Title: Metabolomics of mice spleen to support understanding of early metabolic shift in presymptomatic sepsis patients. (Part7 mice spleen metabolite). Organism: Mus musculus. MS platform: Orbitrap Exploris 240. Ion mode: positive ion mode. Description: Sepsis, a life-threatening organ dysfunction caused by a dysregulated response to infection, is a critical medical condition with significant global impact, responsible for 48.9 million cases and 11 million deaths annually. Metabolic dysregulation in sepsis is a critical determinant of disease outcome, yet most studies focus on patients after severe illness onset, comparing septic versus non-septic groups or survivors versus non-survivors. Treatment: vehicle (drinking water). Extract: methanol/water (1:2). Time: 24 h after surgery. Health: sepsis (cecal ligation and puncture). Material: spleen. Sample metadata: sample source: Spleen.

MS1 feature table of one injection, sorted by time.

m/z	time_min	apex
116.071	5.34	1.9e6
388.256	5.34	1.5e6
462.785	5.34	9.7e5
430.277	5.34	8.0e5
192.138	5.34	7.6e5
153.041	5.34	7.2e5
193.131	5.34	6.0e5
345.250	5.34	5.8e5
274.140	5.34	5.7e5
723.629	5.34	4.8e5
518.265	5.34	4.4e5
307.065	5.34	4.0e5
724.231	5.34	3.9e5
362.086	5.35	3.3e6
359.229	5.35	2.2e6
375.188	5.35	1.6e6
292.169	5.35	1.4e6
297.108	5.35	1.3e6
373.256	5.35	1.2e6
363.753	5.35	1.1e6
501.267	5.35	1.1e6
311.124	5.35	1.0e6
391.183	5.35	1.0e6
588.312	5.35	8.6e5
293.113	5.35	8.2e5
397.219	5.35	6.9e5
434.730	5.35	6.7e5
389.252	5.35	6.5e5
388.734	5.35	5.7e5
403.253	5.35	5.3e5
347.192	5.35	4.7e5
573.320	5.35	4.4e5
535.950	5.35	4.2e5
350.219	5.35	4.0e5
417.199	5.35	4.0e5
451.267	5.35	3.8e5
341.182	5.35	3.6e5
316.127	5.36	2.5e6
279.134	5.36	1.8e6
572.324	5.36	1.5e6
294.689	5.36	1.4e6
373.281	5.36	1.0e6
235.658	5.36	8.1e5
429.495	5.36	7.4e5
130.086	5.36	7.0e5
429.746	5.36	6.2e5
470.309	5.36	6.1e5
391.237	5.36	5.5e5
385.256	5.36	5.4e5
588.371	5.36	3.9e5
438.269	5.36	3.7e5
340.198	5.36	3.6e5
332.101	5.36	3.4e5
432.224	5.36	3.3e5
147.076	5.36	3.2e5
499.239	5.37	2.9e6
534.278	5.37	2.8e6
391.711	5.37	2.8e6
520.772	5.37	1.4e6
594.686	5.37	9.2e5
290.171	5.37	8.7e5
275.125	5.37	7.1e5
531.176	5.37	7.1e5
266.092	5.37	6.7e5
389.238	5.37	5.6e5
782.416	5.37	5.3e5
90.055	5.37	4.9e5
556.260	5.37	4.5e5
203.139	5.37	4.1e5
291.119	5.37	3.5e5
316.187	5.37	3.5e5
377.714	5.37	3.4e5
312.153	5.37	3.0e5
565.761	5.38	8.7e5
416.261	5.38	5.7e5
491.609	5.38	5.5e5
451.787	5.38	3.5e5
354.214	5.38	3.2e5
567.153	5.38	3.0e5
366.214	5.39	1.2e6
442.277	5.39	9.0e5
485.278	5.39	5.9e5
271.182	5.39	3.1e5
359.265	5.40	2.0e6
490.786	5.40	1.4e6
455.262	5.40	8.9e5
584.799	5.40	7.6e5
517.261	5.40	6.7e5
348.177	5.40	6.7e5
524.767	5.40	6.0e5
459.256	5.40	3.8e5
543.812	5.40	3.6e5
243.183	5.42	3.1e6
411.225	5.42	2.0e6
485.359	5.42	1.0e6
683.876	5.42	7.1e5
456.251	5.42	5.5e5
336.711	5.42	5.3e5
286.176	5.42	4.4e5
407.229	5.42	4.3e5
